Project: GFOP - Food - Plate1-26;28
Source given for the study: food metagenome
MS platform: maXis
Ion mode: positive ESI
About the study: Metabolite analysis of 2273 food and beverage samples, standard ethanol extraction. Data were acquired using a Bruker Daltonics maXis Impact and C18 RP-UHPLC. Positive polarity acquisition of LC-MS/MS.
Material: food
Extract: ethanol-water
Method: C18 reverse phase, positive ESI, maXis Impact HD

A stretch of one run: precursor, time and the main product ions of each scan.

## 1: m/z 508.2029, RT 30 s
167.0893 12
166.0862 100
150.0645 1
149.0598 7
131.0492 4
121.0837 8
120.0808 95
103.0542 1

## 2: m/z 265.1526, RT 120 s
177.0545 100
150.0657 5
149.0614 21
147.0767 6
146.0337 10
145.1000 6
145.0296 73
134.0366 6
117.0327 19

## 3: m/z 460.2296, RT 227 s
184.0725 100
177.0546 36
147.0446 39

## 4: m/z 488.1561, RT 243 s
286.0826 2
285.0757 21
246.0790 2
233.1689 2
192.0656 8
177.0580 2
175.0567 4
174.0566 25
147.0663 8
146.0595 100
128.0526 2
120.0799 2
109.0278 3
97.0309 4

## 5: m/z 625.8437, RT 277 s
624.0339 17
623.0322 100
622.0280 43
558.0173 4
541.0097 11
540.0066 10
478.9909 3
477.9905 5
475.9916 3
426.1996 3
393.9685 3
329.1522 3
245.1263 3
217.1354 4

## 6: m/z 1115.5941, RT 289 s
788.3961 7
704.3958 15
593.3204 9
592.3161 45
591.3134 100
460.2197 12
457.2412 9
347.1956 20
332.1624 9
260.1624 12
245.1299 9
243.1308 7
216.0958 8
177.0532 8

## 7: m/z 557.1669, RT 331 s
497.2205 1
345.0975 2
303.0807 1
285.0793 2
179.0587 2
178.0569 9
177.0547 100
170.0531 1
169.0497 23
149.0587 2
146.0323 2
145.0279 21
117.0353 3
109.0301 1

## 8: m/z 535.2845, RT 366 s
423.3609 9
405.3448 7
229.1939 6
217.1939 9
203.1817 8
189.1638 6
185.0765 6
184.0734 100
149.1338 6
145.0482 7
141.0184 8
129.0508 7
124.9982 8
104.1080 24

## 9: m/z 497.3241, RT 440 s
497.3240 100
495.3191 5
200.2367 5
184.0748 31
104.1065 6

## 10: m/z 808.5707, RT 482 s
808.5692 17
806.5667 12
790.5643 4
748.4940 3
747.4930 7
624.5059 3
623.5016 9
552.5065 5
551.5063 19
239.2385 3
185.0750 5
184.0740 100
146.9821 10
86.0973 3

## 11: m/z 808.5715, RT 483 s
808.5689 14
806.5670 11
790.5598 4
748.4921 3
747.4937 7
650.4406 3
624.5029 3
623.5011 6
601.5209 3
552.5066 5
551.5052 16
185.0762 5
184.0732 100
146.9817 12

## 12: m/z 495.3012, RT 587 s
495.5678 11
495.3011 100
494.5679 40

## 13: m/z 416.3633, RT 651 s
416.3661 31
191.1062 19
177.0925 9
152.0834 17
151.0747 100
150.0677 28
123.0839 4
122.0741 4

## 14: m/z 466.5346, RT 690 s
466.5371 100
465.2342 11

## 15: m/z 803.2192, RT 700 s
803.2206 100
680.4603 7
641.4346 7
554.3770 14
525.3522 7
497.3366 7
467.8101 7
467.3069 15
447.2906 9
438.2850 17
409.2704 12
307.2638 10
175.1332 10
117.0890 9

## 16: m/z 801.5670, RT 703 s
795.5465 62
737.4997 77
583.3971 77
563.3705 65
505.3398 62
496.8341 63
496.3333 54
467.3072 100
438.2856 49
409.2688 58
313.1995 76
184.0721 91
175.1353 62
117.0911 67

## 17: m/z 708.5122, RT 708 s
665.4585 15
664.4518 39
663.4528 97
663.3207 4
609.4053 12
608.3951 54
607.3896 90
553.3325 10
552.3330 49
551.3295 100
496.2730 25
495.2667 75
495.1551 4
439.2006 10

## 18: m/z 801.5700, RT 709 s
795.5568 45
737.5126 42
583.3933 34
563.3702 44
554.3669 65
525.8475 40
505.3327 41
496.3230 60
467.3051 100
447.2891 32
438.2885 97
409.2673 61
184.0735 52
117.0893 59

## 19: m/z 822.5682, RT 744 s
822.5688 100
821.0400 7
641.4250 6
612.4122 8
583.8848 9
583.3945 10
525.3544 14
496.3332 16
467.8076 7
467.3115 13
438.7907 6
438.2947 11
409.2700 8
380.2486 7

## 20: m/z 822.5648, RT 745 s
822.5681 100
820.2889 9
583.3945 9
554.8660 6
554.3807 6
525.3471 12
496.8311 7
467.3119 14
438.2879 7
409.2664 7
351.2264 6
313.1995 7
307.2646 5
244.1622 5

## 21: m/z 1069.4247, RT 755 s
1069.4275 51
866.6475 6
865.6293 8
821.6074 8
787.5198 6
309.2738 9
308.2667 29
307.2640 100
283.1760 9
263.2388 16
245.2258 11
239.1497 6
195.1210 7
133.0836 8

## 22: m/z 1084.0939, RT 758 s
1084.1021 62
910.6572 5
865.6290 10
822.6158 6
821.6156 7
629.4241 5
309.2769 5
308.2686 18
307.2647 100
263.2385 23
245.2265 9
239.1451 5
161.1324 6
133.0880 15

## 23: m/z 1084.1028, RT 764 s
1084.0961 86
985.0132 5
883.0294 7
865.6392 5
821.6002 6
585.4042 6
308.2704 19
307.2627 100
263.2371 14
245.2264 9
239.1517 8
177.1122 6
133.0894 19
109.1005 7

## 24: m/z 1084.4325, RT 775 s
1084.4285 66
883.0339 6
866.6432 8
821.5991 8
308.2650 21
307.2635 100
283.1729 6
264.2393 7
263.2366 28
245.2300 11
195.1245 10
177.1123 7
133.0921 8
89.0598 7

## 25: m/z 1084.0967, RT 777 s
1084.0973 66
866.6445 6
865.6404 9
821.6124 9
327.2008 6
309.2762 7
308.2683 27
307.2637 100
263.2383 31
245.2254 17
239.1496 10
195.1210 7
177.1161 6
133.0851 13

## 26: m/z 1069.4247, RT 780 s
1069.4196 61
1067.7714 6
1066.3208 5
865.6397 10
822.6124 5
821.6230 9
629.4324 5
308.2662 15
307.2635 100
264.2408 7
263.2383 25
245.2272 11
177.1101 6
133.0831 20
